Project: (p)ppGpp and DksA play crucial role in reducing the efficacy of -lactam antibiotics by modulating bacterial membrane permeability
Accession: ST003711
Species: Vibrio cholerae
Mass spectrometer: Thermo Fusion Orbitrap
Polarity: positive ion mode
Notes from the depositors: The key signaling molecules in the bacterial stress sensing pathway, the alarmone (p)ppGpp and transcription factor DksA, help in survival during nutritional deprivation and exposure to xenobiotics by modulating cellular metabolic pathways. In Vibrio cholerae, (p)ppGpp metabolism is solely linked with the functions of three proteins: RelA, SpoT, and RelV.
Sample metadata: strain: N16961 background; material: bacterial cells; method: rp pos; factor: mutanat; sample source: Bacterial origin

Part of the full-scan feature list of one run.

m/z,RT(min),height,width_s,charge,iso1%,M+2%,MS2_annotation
171.026,1.40,4.6e4,9,-,-,-,
386.047,1.43,3.6e4,27,1,16,-,
123.055,1.49,2.3e6,7,1,7,1,
216.171,1.55,6.4e4,19,1,12,-,C10H22N3O2+
245.063,1.58,6.3e4,11,-,-,-,
215.016,1.61,2.4e5,12,1,9,-,
210.061,1.61,6.7e4,12,-,-,-,
129.018,1.61,4.5e4,12,-,-,-,
137.046,1.70,7.0e5,11,1,7,-,
159.028,1.70,1.8e5,12,1,6,-,
295.066,1.70,1.5e5,11,1,12,-,
273.084,1.70,6.7e4,7,1,13,-,
165.091,1.73,4.2e4,35,-,-,-,
130.050,1.82,6.2e4,12,-,-,-,
245.113,1.87,5.6e4,18,-,-,-,
158.154,1.96,5.6e4,11,1,10,-,
248.032,1.99,2.0e5,9,1,11,-,Pyridoxal 5'-phosphate; C8H10NO6P [M+H]+
332.075,2.02,1.2e5,19,-,-,-,
221.154,2.08,4.6e5,223,-,-,-,C14H21O2+
202.180,2.14,2.4e5,16,1,13,-,4-Hydroxy-1-(2-hydroxyethyl)-2;2;6;6-tetramethylpiperidine; C11H23NO2 [M+H]+
217.118,2.14,4.9e4,16,1,12,-,
101.023,2.17,8.6e4,9,-,-,-,
275.007,2.17,8.4e4,9,-,-,-,
141.016,2.17,5.9e4,9,-,-,-,
393.034,2.17,4.4e4,7,-,-,-,
202.986,2.17,4.2e4,9,-,-,-,
372.100,2.20,2.2e5,225,-,-,-,
206.048,2.20,8.0e4,12,1,7,-,C7H12NO4S+
121.065,2.23,7.9e4,167,-,-,-,
165.091,2.26,4.4e4,25,-,-,-,
462.147,2.32,4.4e4,433,-,-,-,
371.102,2.49,1.1e6,241,-,-,-,
223.064,2.49,1.9e5,202,-,-,-,
148.976,2.49,3.6e4,7,-,-,-,
182.081,2.55,3.9e5,12,1,10,-,Tyrosine; C9H11NO3 [M+H]+
165.055,2.55,3.8e4,12,-,-,-,
165.091,2.58,4.1e4,23,-,-,-,
132.102,2.64,5.2e5,11,1,6,-,
86.097,2.64,1.2e5,9,1,4,-,
372.106,2.88,3.7e4,227,-,-,-,
132.102,2.91,9.1e5,9,1,8,-,
86.097,2.91,1.9e5,9,1,6,-,
148.976,2.94,4.0e4,50,-,-,-,
259.092,3.00,8.7e4,14,1,11,-,
102.970,3.09,7.7e4,183,-,-,-,
308.081,3.09,3.8e4,21,2,27,-,
307.083,3.12,3.0e5,23,2,25,-,
613.159,3.12,6.7e4,23,1,23,10,
165.091,3.12,3.8e4,12,-,-,-,
153.128,3.26,4.3e5,330,-,-,-,
446.119,3.26,2.4e5,433,-,-,-,
234.243,3.26,4.7e4,223,-,-,-,C13H32NO2+
165.091,3.29,4.2e4,14,-,-,-,
95.086,3.29,3.7e4,321,-,-,-,
152.057,3.47,7.5e4,9,-,-,-,
284.099,3.47,6.4e4,9,-,-,-,
447.117,3.50,1.8e5,422,-,-,-,
109.101,3.53,5.5e4,250,-,-,-,C8H13+
445.120,3.65,8.5e5,438,-,-,-,
169.047,3.74,7.1e4,7,-,-,-,
268.104,3.76,1.0e6,7,1,11,-,
261.145,3.79,5.9e4,5,-,-,-,
466.113,3.82,3.9e4,16,-,-,-,
194.118,3.85,1.1e5,27,1,11,-,
171.063,3.88,4.5e4,5,-,-,-,
284.099,3.91,2.9e6,7,1,10,-,C10H14N5O5+
269.088,3.91,5.4e5,7,-,-,-,
152.057,3.91,5.1e5,7,-,-,-,C5H6N5O+
137.046,3.91,5.0e5,7,-,-,-,
247.129,3.91,4.6e5,5,1,10,-,Val-Glu; C10H18N2O5 [M+H]+
291.070,3.91,3.7e5,7,1,9,-,
306.081,3.91,2.4e5,7,1,12,-,
880.190,3.97,8.9e4,14,1,35,10,
163.977,4.00,9.4e4,257,-,-,-,
121.086,4.03,4.5e4,76,-,-,-,
375.115,4.06,4.6e5,7,1,15,-,
480.128,4.12,1.2e5,14,1,18,-,C17H26N3O11S+
219.134,4.15,3.7e4,5,-,-,-,
246.206,4.18,5.5e4,7,-,-,-,C13H28NO3+
495.657,4.21,7.1e4,5,-,-,-,
464.082,4.24,1.3e5,9,1,15,-,2-[[9-[(2S;3S;4R;5R)-3;4-dihydroxy-5-(phosphonooxymethyl)oxolan-2-yl]purin-6-yl]amino]butanedioic acid; C14H18N5O11P [M+H]+
263.070,4.27,2.4e5,7,1,10,-,C9H15N2O5S+
285.083,4.30,1.8e5,5,-,-,-,
307.065,4.30,1.3e5,5,-,-,-,
597.678,4.36,7.6e5,7,2,47,-,
608.669,4.36,2.7e5,7,2,47,-,
619.661,4.36,9.7e4,9,2,55,-,
616.652,4.36,6.7e4,7,2,51,-,
624.134,4.36,4.6e4,7,2,99,-,
609.658,4.36,4.6e4,9,2,50,-,
627.643,4.36,4.3e4,9,-,-,-,
630.652,4.36,4.0e4,11,2,56,-,
276.108,4.39,4.5e5,7,1,11,-,
298.090,4.39,3.4e5,7,1,13,-,C11H17NNaO7+
318.166,4.41,6.1e4,7,-,-,-,C13H24N3O6+
166.086,4.47,1.9e6,5,1,10,-,C9H12NO2+
120.081,4.47,3.2e5,7,-,-,-,C8H10N+
348.177,4.47,5.1e4,9,-,-,-,C14H26N3O7+
479.187,4.53,1.6e5,5,-,-,-,
501.169,4.53,8.8e4,5,-,-,-,
367.641,4.59,1.1e5,7,-,-,-,
808.357,4.59,7.1e4,9,-,-,-,
404.682,4.59,4.7e4,7,-,-,-,
525.183,4.65,7.6e4,7,1,16,-,
403.128,4.65,4.4e4,261,-,-,-,
137.133,4.68,5.3e5,502,-,-,-,
219.134,4.68,3.9e4,5,-,-,-,
134.997,4.74,7.5e4,69,-,-,-,
261.145,4.80,2.8e5,11,1,12,-,
155.032,4.80,5.8e4,5,-,-,-,
354.079,4.83,6.5e4,5,-,-,-,
255.059,4.86,1.6e5,19,1,8,-,C8H12N2NaO6+
233.077,4.86,5.7e4,19,1,11,-,
474.118,4.86,5.0e4,7,-,-,-,
302.196,4.89,3.1e5,7,1,17,-,
220.118,4.92,1.4e5,5,-,-,-,pantothenic acid; C9H17NO5 [M+H]+
242.100,4.92,7.6e4,5,-,-,-,
229.155,4.92,5.0e4,7,-,-,-,
327.094,4.92,4.9e4,5,-,-,-,
209.042,4.95,7.8e4,5,-,-,-,
233.150,4.98,5.0e4,5,-,-,-,
243.183,5.01,1.1e5,5,-,-,-,
474.118,5.06,3.9e4,11,-,-,-,
326.110,5.12,2.0e6,7,1,12,-,
348.092,5.12,3.6e5,7,-,-,-,
719.310,5.18,7.5e5,7,-,-,-,
311.099,5.18,2.4e5,5,-,-,-,C12H15N4O6+
333.081,5.18,9.9e4,5,-,-,-,C12H14N4NaO6+
231.170,5.18,4.5e4,5,-,-,-,
535.281,5.18,4.2e4,5,-,-,-,
229.155,5.24,1.2e5,12,-,-,-,
730.243,5.27,2.1e5,7,1,28,7,
365.625,5.27,1.4e5,7,2,30,-,
316.212,5.27,4.1e4,7,-,-,-,
149.003,5.39,1.0e5,286,-,-,-,
205.097,5.48,3.5e5,7,1,11,-,Tryptophan; C11H12N2O2 [M+H]+
188.071,5.48,1.2e5,5,-,-,-,
293.191,5.48,5.3e4,7,2,28,-,
298.097,5.54,3.3e5,7,1,12,-,5'-methylthioadenosine; C11H15N5O3S [M+H]+
549.078,5.54,1.4e5,9,2,39,-,
728.227,5.54,8.6e4,9,1,34,-,
227.175,5.54,5.0e4,5,-,-,-,C12H23N2O2+
261.131,5.54,4.0e4,9,-,-,-,
125.039,5.63,5.1e4,239,-,-,-,
174.022,5.66,4.8e4,13,-,-,-,
231.043,5.66,4.2e4,9,-,-,-,
362.192,5.69,3.6e4,7,-,-,-,
396.544,5.75,8.0e4,9,2,27,-,
132.958,5.78,7.1e4,170,-,-,-,
316.212,5.81,9.4e4,5,-,-,-,C16H30NO5+
231.170,5.86,1.2e5,7,-,-,-,C11H23N2O3+
371.217,5.86,7.5e4,7,3,44,-,
786.165,6.07,5.5e4,7,-,-,-,
185.081,6.07,4.7e4,12,1,12,-,C9H13O4+
207.063,6.07,3.6e4,20,-,-,-,
346.197,6.10,4.5e5,7,1,16,-,
305.157,6.10,3.9e4,7,-,-,-,
162.991,6.34,3.9e4,9,-,-,-,
417.549,6.43,9.9e4,7,-,-,-,
665.318,6.49,4.0e4,11,1,37,-,
162.991,6.54,3.6e4,25,-,-,-,
344.228,6.57,4.7e4,7,-,-,-,C14H34NO8+
457.112,6.60,1.8e5,7,-,-,-,flavin mononucleotide; C17H21N4O9P [M+H]+
349.183,6.60,4.2e4,7,-,-,-,
479.094,6.60,4.1e4,7,-,-,-,
414.897,6.75,2.4e5,9,3,52,-,
245.186,6.75,1.3e5,7,-,-,-,
348.213,6.78,5.6e4,11,3,70,-,
377.224,6.78,5.5e4,9,3,48,-,
132.958,6.81,7.8e4,44,-,-,-,
392.218,6.81,4.7e4,9,-,-,-,
359.229,6.96,3.8e4,5,-,-,-,
238.099,6.99,7.6e4,5,-,-,-,C13H16ClNO [M+H]+
388.254,6.99,5.3e4,7,-,-,-,
371.228,6.99,4.0e4,7,-,-,-,
377.146,7.14,1.6e5,5,-,-,-,Riboflavin; C17H20N4O6 [M+H]+
399.128,7.14,5.1e4,5,-,-,-,
340.260,7.14,4.1e4,5,-,-,-,
362.242,7.14,3.7e4,5,-,-,-,
318.181,7.19,3.6e4,5,-,-,-,
360.213,7.22,1.6e5,9,1,18,-,C16H30N3O6+
446.261,7.25,7.2e4,5,1,20,-,
443.766,7.25,7.1e4,7,2,54,-,
437.236,7.25,6.2e4,7,-,-,-,
415.254,7.25,4.8e4,7,-,-,-,
432.280,7.28,6.9e4,7,-,-,-,
301.169,7.34,4.4e4,302,-,-,-,
239.089,7.46,6.8e4,7,-,-,-,
217.107,7.46,3.7e4,9,-,-,-,
87.081,7.49,1.1e5,140,1,7,-,
236.113,7.55,7.1e4,7,-,-,-,
241.068,7.58,1.9e5,7,-,-,-,
159.065,7.58,5.4e4,7,-,-,-,
586.650,7.61,3.8e4,5,3,54,-,
503.306,7.64,6.4e4,5,-,-,-,
163.977,7.64,6.3e4,103,-,-,-,
525.288,7.67,7.3e4,7,-,-,-,
231.170,7.67,6.9e4,7,-,-,-,C11H23N2O3+
182.190,7.67,4.6e4,7,-,-,-,
162.991,7.67,3.8e4,34,-,-,-,
569.314,7.79,7.5e4,5,-,-,-,
564.359,7.79,6.0e4,7,1,34,-,
121.086,7.79,5.8e4,277,1,8,-,
547.332,7.79,5.0e4,7,-,-,-,
197.078,7.79,3.9e4,9,-,-,-,
111.081,7.81,1.2e5,18,1,8,-,C7H11O+
453.344,7.81,4.8e4,5,-,-,-,
475.326,7.81,4.7e4,5,-,-,-,
199.094,7.84,9.8e4,11,1,9,-,
344.254,7.87,3.6e4,9,-,-,-,
613.341,7.90,4.8e4,5,-,-,-,
591.359,7.90,4.3e4,5,-,-,-,
197.018,7.90,4.3e4,16,-,-,-,
175.036,7.93,4.8e4,23,-,-,-,C6H11N2S2+
652.411,7.99,4.2e4,5,-,-,-,
823.040,7.99,3.7e4,5,-,-,-,
487.219,8.11,1.1e6,7,1,26,-,C24H31N4O7+
218.211,8.11,1.1e5,7,-,-,-,
288.253,8.11,6.3e4,12,1,19,-,C16H34NO3+
321.131,8.14,1.2e5,9,-,-,-,
693.368,8.17,4.5e4,7,3,122,-,
134.997,8.20,1.2e5,275,-,-,-,
241.204,8.20,8.1e4,7,-,-,-,
142.123,8.20,7.1e4,20,1,12,-,
185.115,8.26,8.3e5,9,1,9,-,
163.133,8.26,3.6e5,9,1,9,-,
103.075,8.29,9.5e4,138,-,-,-,
593.366,8.29,7.4e4,7,1,32,-,
107.070,8.29,6.0e4,9,-,-,-,
223.130,8.32,1.3e5,11,1,13,-,
428.262,8.32,5.2e4,5,-,-,-,
290.269,8.32,4.5e4,16,1,22,-,C16H36NO3+
223.094,8.32,4.0e4,9,-,-,-,
211.094,8.35,1.5e5,9,-,-,-,
116.986,8.38,2.9e5,234,-,-,-,
171.149,8.38,4.0e4,14,-,-,-,
227.125,8.41,3.7e4,11,-,-,-,
217.047,8.44,1.1e5,7,-,-,-,
163.039,8.44,5.0e4,7,-,-,-,
197.078,8.46,6.3e4,9,-,-,-,
164.984,8.49,1.2e5,67,-,-,-,
163.075,8.49,4.4e4,7,-,-,-,
118.979,8.52,8.0e4,66,-,-,-,
83.086,8.52,5.0e4,53,1,10,-,
342.264,8.52,4.0e4,7,-,-,-,
579.845,8.55,4.4e4,5,-,-,-,
149.012,8.58,1.2e5,186,-,-,-,
150.969,8.58,1.1e5,69,-,-,-,
116.986,8.61,2.7e5,14,-,-,-,
317.141,8.61,4.1e4,89,-,-,-,
213.110,8.70,6.2e6,7,1,10,1,
191.128,8.70,2.2e6,7,1,10,-,C9H19O4+
73.029,8.70,4.6e5,7,-,-,-,
208.154,8.70,3.7e5,7,1,9,-,C9H22NO4+
275.080,8.70,1.2e5,7,-,-,-,
135.065,8.70,1.2e5,7,-,-,-,
291.053,8.70,8.0e4,5,-,-,-,
229.084,8.70,7.1e4,7,-,-,-,
259.103,8.70,4.1e4,5,-,-,-,
211.133,8.73,1.3e6,7,1,13,-,C12H19O3+
233.115,8.73,8.8e5,7,1,14,-,C12H18NaO3+
132.958,8.73,2.4e5,98,-,-,-,
423.235,8.73,1.7e5,5,-,-,-,
271.094,8.76,1.4e5,7,1,16,-,
249.112,8.76,7.3e4,9,-,-,-,C14H17O4+
225.110,8.76,4.7e4,7,-,-,-,
257.136,8.79,9.7e4,7,-,-,-,
221.154,8.82,5.4e4,14,-,-,-,
288.253,8.85,6.3e4,11,-,-,-,C16H34NO3+
246.243,8.88,1.0e5,11,1,15,-,C14H32NO2+
237.110,8.88,7.0e4,7,-,-,-,
219.099,8.88,3.6e4,7,-,-,-,
183.099,8.88,3.6e4,7,-,-,-,
139.112,8.91,2.9e5,504,-,-,-,Isophorone; C9H14O [M+H]+
119.019,8.91,5.6e4,332,-,-,-,
211.169,8.91,4.2e4,12,-,-,-,
114.092,8.94,4.2e5,457,-,-,-,C6H12NO+
116.986,8.94,2.9e5,14,1,3,-,
117.091,8.94,1.3e5,20,-,-,-,
227.125,8.94,1.1e5,7,-,-,-,
233.151,8.94,9.2e4,11,1,16,-,
750.188,8.94,6.5e4,5,-,-,-,
193.159,8.97,9.9e4,9,-,-,-,
207.099,8.97,6.0e4,7,-,-,-,C10H16NaO3+
136.073,8.97,5.6e4,233,-,-,-,
441.152,8.97,4.3e4,21,-,-,-,
162.076,9.00,2.8e5,215,1,8,-,C6H12NO4+
79.021,9.00,1.2e5,138,-,-,-,
309.204,9.00,8.9e4,208,-,-,-,
80.050,9.00,8.3e4,211,-,-,-,
74.097,9.00,6.7e4,74,-,-,-,
335.254,9.03,5.6e4,9,-,-,-,
275.089,9.03,4.4e4,5,-,-,-,
239.162,9.06,1.0e5,247,-,-,-,
221.154,9.06,5.9e4,48,-,-,-,C14H21O2+
134.081,9.06,4.2e4,170,-,-,-,
239.198,9.09,7.2e5,298,1,15,-,
193.159,9.12,1.4e5,9,1,13,-,C13H21O+
233.151,9.12,1.1e5,9,-,-,-,C13H22NaO2+
117.091,9.12,8.6e4,57,-,-,-,
301.141,9.12,4.3e4,145,1,20,-,
441.298,9.12,4.0e4,140,1,32,-,
245.079,9.15,8.0e5,5,1,13,-,
297.240,9.15,4.0e5,170,1,17,-,C16H34NaO3+
223.097,9.15,2.2e5,5,-,-,-,
283.224,9.15,2.1e5,151,1,18,-,C15H32NaO3+
177.055,9.15,2.1e5,7,-,-,-,
149.023,9.15,7.3e4,9,-,-,-,
215.125,9.15,6.2e4,167,-,-,-,
97.101,9.15,5.1e4,20,-,-,-,
150.969,9.17,8.3e4,23,-,-,-,
268.154,9.20,3.6e5,7,-,-,-,
273.110,9.20,2.9e5,7,1,17,-,
213.146,9.20,1.1e5,7,-,-,-,
118.979,9.20,6.5e4,78,-,-,-,
191.107,9.20,6.4e4,12,-,-,-,
213.089,9.20,4.5e4,12,-,-,-,
228.196,9.23,9.3e5,5,1,13,-,C13H26NO2+
282.204,9.23,6.6e5,5,1,16,-,
162.076,9.23,2.9e5,21,-,-,-,C6H12NO4+
250.178,9.23,1.9e5,5,-,-,-,
301.105,9.23,8.2e4,7,-,-,-,
372.244,9.23,4.6e4,7,-,-,-,
197.154,9.23,3.6e4,20,-,-,-,
277.141,9.26,5.5e5,7,1,15,-,C14H22NaO4+
255.159,9.26,5.0e5,7,1,15,-,C14H23O4+
272.186,9.26,2.3e5,5,-,-,-,C14H26NO4+
158.154,9.29,5.5e5,7,1,10,-,C9H20NO+
180.136,9.29,1.5e5,7,-,-,-,
153.127,9.29,1.3e5,21,-,-,-,
193.120,9.29,1.3e5,7,-,-,-,
247.130,9.29,1.1e5,9,-,-,-,
171.138,9.29,1.0e5,7,-,-,-,
195.138,9.29,6.4e4,9,-,-,-,
241.141,9.29,3.9e4,7,-,-,-,
409.162,9.32,1.4e6,7,1,25,-,
404.207,9.32,1.2e6,7,1,25,-,C22H30NO6+
387.180,9.32,6.9e5,7,-,-,-,C22H27O6+
432.238,9.32,1.5e5,7,1,28,-,C24H34NO6+
164.984,9.32,1.0e5,87,-,-,-,
135.081,9.32,4.3e4,7,-,-,-,
101.003,9.35,6.8e4,82,-,-,-,
706.272,9.35,3.9e4,7,-,-,-,
274.274,9.38,3.2e6,5,-,-,-,
616.177,9.38,5.4e5,5,-,-,-,
235.169,9.38,8.3e4,9,-,-,-,C15H23O2+
179.107,9.38,4.7e4,7,-,-,-,
223.169,9.38,3.9e4,18,-,-,-,
376.260,9.44,5.5e7,7,1,22,2,C21H34N3O3+
398.242,9.44,1.7e7,9,1,23,3,
393.286,9.44,1.3e7,9,1,23,3,
421.317,9.44,7.2e5,9,1,25,-,
770.545,9.44,5.6e5,5,-,-,-,
449.349,9.44,5.2e5,9,1,28,-,
537.328,9.44,3.7e5,9,1,29,5,
460.212,9.44,2.8e5,9,-,-,-,
414.215,9.44,2.0e5,9,-,-,-,
230.248,9.44,1.7e5,5,-,-,-,
796.569,9.44,1.0e5,7,1,60,-,
445.237,9.44,8.0e4,11,-,-,-,
207.607,9.44,6.1e4,5,-,-,-,
465.307,9.44,6.0e4,7,1,31,-,
824.600,9.44,4.6e4,5,-,-,-,
446.231,9.44,3.6e4,11,-,-,-,
672.492,9.47,8.6e4,7,1,32,-,
509.334,9.47,6.8e4,7,-,-,-,
241.141,9.50,4.5e5,5,-,-,-,C11H22NaO4+
251.128,9.50,2.0e5,7,-,-,-,C14H19O4+
219.159,9.50,1.6e5,7,-,-,-,C11H23O4+
311.185,9.53,2.6e5,5,-,-,-,
333.167,9.53,2.0e5,5,-,-,-,
273.110,9.53,1.6e5,7,-,-,-,C14H18NaO4+
277.180,9.53,1.3e5,9,-,-,-,C17H25O3+
415.317,9.53,4.6e4,7,-,-,-,
317.172,9.56,3.9e5,7,1,18,-,
583.255,9.56,3.4e5,9,1,35,-,
288.290,9.56,2.1e5,7,1,16,-,
449.149,9.56,1.7e5,7,-,-,-,
471.131,9.56,7.8e4,5,-,-,-,
425.157,9.56,5.8e4,7,-,-,-,
605.237,9.56,4.2e4,7,-,-,-,
304.300,9.59,3.2e7,5,1,22,2,C21H38N [M]+
432.202,9.59,2.5e5,5,-,-,-,
410.221,9.59,2.1e5,5,-,-,-,
427.247,9.59,1.5e5,5,-,-,-,
295.190,9.59,1.4e5,5,-,-,-,
213.110,9.59,1.1e5,66,1,12,-,
434.200,9.59,8.2e4,5,-,-,-,
201.125,9.59,4.5e4,14,-,-,-,
407.302,9.59,3.6e4,12,-,-,-,
244.263,9.62,6.0e4,9,-,-,-,
170.096,9.62,4.9e4,7,-,-,-,
267.157,9.62,4.3e4,9,-,-,-,
287.141,9.65,4.1e4,5,-,-,-,
249.146,9.65,4.1e4,7,-,-,-,
432.238,9.67,1.0e6,7,1,25,-,
437.194,9.67,9.7e5,7,1,26,-,
415.212,9.67,5.9e5,7,-,-,-,
249.185,9.67,2.4e5,7,-,-,-,C16H25O2+
181.159,9.67,9.8e4,9,-,-,-,
